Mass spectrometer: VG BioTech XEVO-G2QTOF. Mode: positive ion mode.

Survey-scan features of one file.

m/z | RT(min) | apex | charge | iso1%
141.959 | 0.10 | 6.4e1 | - | -
97.969 | 0.16 | 1.0e2 | - | -
97.971 | 0.25 | 8.5e1 | - | -
97.969 | 0.35 | 5.5e1 | - | -
141.959 | 0.50 | 4.8e1 | - | -
141.958 | 0.67 | 5.8e1 | - | -
70.065 | 0.94 | 5.6e2 | - | -
84.044 | 0.99 | 5.8e2 | - | -
84.045 | 1.39 | 4.8e2 | - | -
246.099 | 1.42 | 3.7e1 | - | -
85.030 | 1.47 | 6.3e1 | - | -
84.043 | 1.48 | 2.5e2 | - | -
91.057 | 1.71 | 5.9e1 | - | -
136.075 | 1.72 | 1.6e2 | - | -
93.071 | 1.78 | 1.8e2 | - | -
103.059 | 1.78 | 8.6e1 | - | -
138.054 | 1.79 | 6.0e1 | - | -
91.050 | 1.80 | 1.4e2 | - | -
138.090 | 1.80 | 1.1e2 | - | -
121.064 | 1.81 | 3.1e3 | 1 | 9
138.094 | 1.81 | 7.9e1 | - | -
91.054 | 1.81 | 2.1e2 | - | -
103.053 | 1.81 | 1.8e2 | - | -
77.040 | 1.81 | 1.2e2 | - | -
120.080 | 2.26 | 2.9e3 | 1 | 10
308.198 | 2.41 | 7.7e2 | - | -
234.110 | 2.46 | 3.3e2 | - | -
265.155 | 2.70 | 5.7e2 | - | -
145.030 | 2.70 | 3.6e2 | - | -
177.053 | 2.71 | 6.5e2 | - | -
117.035 | 2.71 | 2.3e2 | - | -
248.136 | 2.72 | 3.4e1 | - | -
146.059 | 2.81 | 1.6e3 | 1 | 8
144.079 | 2.81 | 3.9e2 | - | -
119.069 | 2.81 | 1.3e2 | - | -
117.071 | 2.81 | 7.0e1 | - | -
91.055 | 2.81 | 4.2e1 | - | -
116.056 | 2.84 | 4.0e1 | - | -
145.029 | 2.92 | 3.4e2 | - | -
135.045 | 3.07 | 4.8e2 | - | -
117.034 | 3.08 | 3.0e2 | - | -
355.098 | 3.08 | 2.5e2 | - | -
356.112 | 3.08 | 8.2e1 | - | -
163.039 | 3.09 | 5.7e3 | 1 | 10
145.028 | 3.09 | 7.8e2 | 1 | 5
89.036 | 3.09 | 1.5e2 | - | -
472.246 | 3.40 | 1.0e2 | - | -
163.038 | 3.41 | 3.6e2 | - | -
133.050 | 3.78 | 1.0e2 | - | -
145.051 | 3.78 | 9.1e1 | - | -
259.079 | 3.78 | 5.6e1 | - | -
412.221 | 3.79 | 1.9e2 | - | -
127.036 | 3.79 | 7.0e1 | - | -
163.062 | 3.81 | 9.7e1 | - | -
287.056 | 4.19 | 4.6e2 | - | -
590.280 | 4.63 | 1.0e3 | 1 | 36
171.079 | 4.63 | 9.2e1 | - | -
606.271 | 4.89 | 2.2e2 | - | -
592.305 | 4.89 | 1.2e2 | - | -
625.281 | 4.98 | 3.4e2 | - | -
169.086 | 4.98 | 3.3e2 | - | -
503.269 | 5.38 | 1.5e3 | - | -
485.255 | 5.38 | 8.4e2 | - | -
169.086 | 5.39 | 2.0e3 | 1 | 8
583.222 | 5.39 | 1.0e3 | 1 | 38
547.200 | 5.39 | 2.2e2 | - | -
431.221 | 5.39 | 1.6e2 | 1 | 27
467.229 | 5.39 | 1.4e2 | - | -
300.168 | 5.39 | 6.6e1 | - | -
565.208 | 5.40 | 1.0e2 | - | -
450.237 | 5.42 | 7.4e1 | - | -
299.164 | 5.43 | 9.5e1 | - | -
397.124 | 5.43 | 6.2e1 | - | -
486.257 | 5.48 | 2.0e2 | - | -
585.244 | 5.48 | 6.0e1 | - | -
413.222 | 5.48 | 3.9e1 | - | -
281.158 | 5.70 | 2.2e2 | - | -
486.261 | 5.73 | 3.9e2 | - | -
567.228 | 5.80 | 2.3e3 | - | -
487.267 | 5.80 | 7.4e2 | - | -
169.085 | 5.81 | 1.9e3 | 1 | 13
485.253 | 6.03 | 1.5e3 | 1 | 26
299.162 | 6.03 | 4.4e2 | - | -
169.086 | 6.03 | 1.6e3 | 1 | 15
123.080 | 6.04 | 4.9e2 | - | -
281.160 | 6.04 | 1.0e2 | - | -
551.212 | 6.16 | 4.1e1 | - | -
549.213 | 6.18 | 3.1e2 | - | -
451.243 | 6.20 | 3.8e1 | - | -
125.094 | 6.25 | 5.3e1 | - | -
123.077 | 6.43 | 3.1e1 | - | -
169.084 | 6.71 | 1.1e3 | - | -
405.279 | 6.71 | 8.7e2 | - | -
423.289 | 6.72 | 4.0e3 | - | -
690.356 | 6.72 | 5.4e2 | - | -
425.299 | 6.72 | 2.5e2 | - | -
691.373 | 6.72 | 1.1e2 | - | -
155.088 | 6.72 | 7.7e1 | - | -
255.213 | 6.73 | 6.0e2 | - | -
973.532 | 6.87 | 1.0e4 | - | -
